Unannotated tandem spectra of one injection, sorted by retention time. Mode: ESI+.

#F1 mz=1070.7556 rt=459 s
mz,intensity
663.4506,100
680.4742,25
1070.7465,13
607.3920,10

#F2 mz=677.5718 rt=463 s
mz,intensity
59.0619,100
579.5513,65
579.5315,51
642.5345,24
579.5067,11
429.2408,10
660.4482,6
595.4020,6

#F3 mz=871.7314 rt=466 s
mz,intensity
813.6800,100
184.0741,13
686.6185,5

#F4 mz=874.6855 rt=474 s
mz,intensity
689.6418,100
816.6479,29

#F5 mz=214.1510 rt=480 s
mz,intensity
197.1265,100
113.0361,67
113.9510,31
127.0831,28
172.1517,16
172.9889,11
155.0739,10
154.9781,5

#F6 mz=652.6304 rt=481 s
mz,intensity
634.6143,100
652.6346,85
616.6184,34
264.2688,14
604.5958,13
59.0634,10
576.5782,9

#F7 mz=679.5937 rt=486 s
mz,intensity
679.6022,100
662.4744,27
663.4424,19
59.0628,17
511.2496,9
663.4786,7
661.6393,7
292.2330,5

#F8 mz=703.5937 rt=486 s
mz,intensity
703.5915,100
59.0634,7
645.5423,4

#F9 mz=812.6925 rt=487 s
mz,intensity
812.6839,100
650.6381,70
632.6268,44
794.6686,11
605.5416,5
627.5272,4

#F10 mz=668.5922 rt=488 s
mz,intensity
668.5934,100
650.6420,25
283.2558,2
282.2649,2

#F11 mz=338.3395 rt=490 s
mz,intensity
338.3425,100
59.0622,97
60.0844,26
60.0640,17
279.1595,13
256.2661,10
149.0239,7
255.1399,6
205.0787,6
194.1044,6
303.3028,5
84.0834,4
60.0926,4

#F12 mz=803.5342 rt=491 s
mz,intensity
413.2658,100
803.5455,58
184.0728,36

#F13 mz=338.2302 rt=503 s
mz,intensity
59.0630,100
60.0823,21
60.0647,16
149.1307,11
279.1555,9
149.0231,7
303.3076,6

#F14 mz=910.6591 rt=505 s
mz,intensity
910.6570,100
852.6863,28
492.3733,22
850.6439,6
850.6717,3
815.3468,3
552.3914,2
875.4590,2
817.4997,2
839.6704,2
541.3090,1
823.5383,1
432.3437,1

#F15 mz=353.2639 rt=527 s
mz,intensity
353.2647,100
74.0977,32
75.1018,10
280.0983,4
270.1090,3
292.8727,3
127.0880,3
311.2137,3
336.3216,3
308.9320,2
166.9475,2
274.8488,2
210.1290,2
293.1799,2

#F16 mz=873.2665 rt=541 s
mz,intensity
184.0727,100
873.2601,23
688.6404,9
185.0753,6

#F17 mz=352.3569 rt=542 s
mz,intensity
352.3569,100
74.0980,58

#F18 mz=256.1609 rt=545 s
mz,intensity
239.1477,100
163.0747,81
154.9767,72
105.0353,68
239.1249,57
127.0877,40
113.9505,22
85.0423,21
195.9520,20
133.0846,19
84.0790,15
214.1581,15
173.1038,9
215.0395,9

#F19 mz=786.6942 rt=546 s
mz,intensity
786.6960,100
88.1130,9
601.5004,4
685.4382,3
184.0708,3
699.6075,2
784.1411,1
601.5356,1
392.3104,1
579.5530,1
385.0602,1
726.4849,1
699.6467,1

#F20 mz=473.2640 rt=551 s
mz,intensity
473.2591,100
413.2615,42
59.0631,11
414.2681,11
361.1921,4
454.9203,4
417.2601,4
456.2582,3
376.8161,3
301.1485,3
357.1476,3
219.0829,3
226.9984,2
456.3650,2

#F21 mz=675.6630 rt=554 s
mz,intensity
640.6268,100
360.3514,15
675.6637,15

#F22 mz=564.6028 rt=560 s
mz,intensity
564.6063,100
547.3317,7
286.1732,6
285.1682,5
547.4017,4
529.3317,3
133.0842,2
361.2011,2
193.0118,2
504.2685,2
547.4307,1
503.3197,1
120.9924,1
379.2040,1

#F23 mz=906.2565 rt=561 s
mz,intensity
906.2579,100
429.0874,13
355.0683,10
341.0180,5
281.0510,3
221.0835,2
295.1038,2
503.1022,1
266.9988,1
207.0297,1
889.2576,1
415.0366,1

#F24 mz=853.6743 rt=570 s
mz,intensity
853.6864,100
802.6221,4
59.0610,3
766.5030,2
794.6223,2
836.6908,2
689.8920,2
580.4828,1
565.4955,1
818.7327,1
812.4525,1
793.5630,1
793.5205,1

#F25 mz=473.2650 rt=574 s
mz,intensity
473.2619,100
413.2656,50
59.0626,10
357.1469,7
414.2817,4
412.9263,3
415.2617,2
88.1122,2
353.1521,2
412.9866,2
413.0385,2

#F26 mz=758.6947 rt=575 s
mz,intensity
480.5485,100

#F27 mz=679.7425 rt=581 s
mz,intensity
592.6345,100
679.7396,91
511.2402,21
662.4512,15
663.4400,14
663.4680,14
88.1117,11
567.3030,7
623.3538,7
455.1896,6
607.3946,6
623.3834,5

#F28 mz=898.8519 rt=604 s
mz,intensity
508.5806,100
601.5091,59
881.7515,52
600.5067,47
599.4973,33
598.4960,16
603.5242,16
602.5249,15

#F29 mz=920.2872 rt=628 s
mz,intensity
920.2954,100
614.8900,13
615.8983,12
613.8870,5

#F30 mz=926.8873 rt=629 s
mz,intensity
627.5334,100
629.5466,67
909.7841,58
601.5175,42
603.5338,41
599.5014,24
536.6132,22
891.7819,7
631.5623,6
625.5184,5
653.5500,5
577.5183,4

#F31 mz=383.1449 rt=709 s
mz,intensity
301.1404,100
383.1449,12

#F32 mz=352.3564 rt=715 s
mz,intensity
352.3561,100
74.0979,91

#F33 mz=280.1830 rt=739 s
mz,intensity
150.0265,100
149.0232,100
206.0891,17
205.0854,7
121.0283,5

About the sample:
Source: Mus musculus
Time: 16 weeks of age
Treatment: high-fat diet plus streptozotocin
Material: dorsal root ganglia
Strain: C57BL/6
Dataset: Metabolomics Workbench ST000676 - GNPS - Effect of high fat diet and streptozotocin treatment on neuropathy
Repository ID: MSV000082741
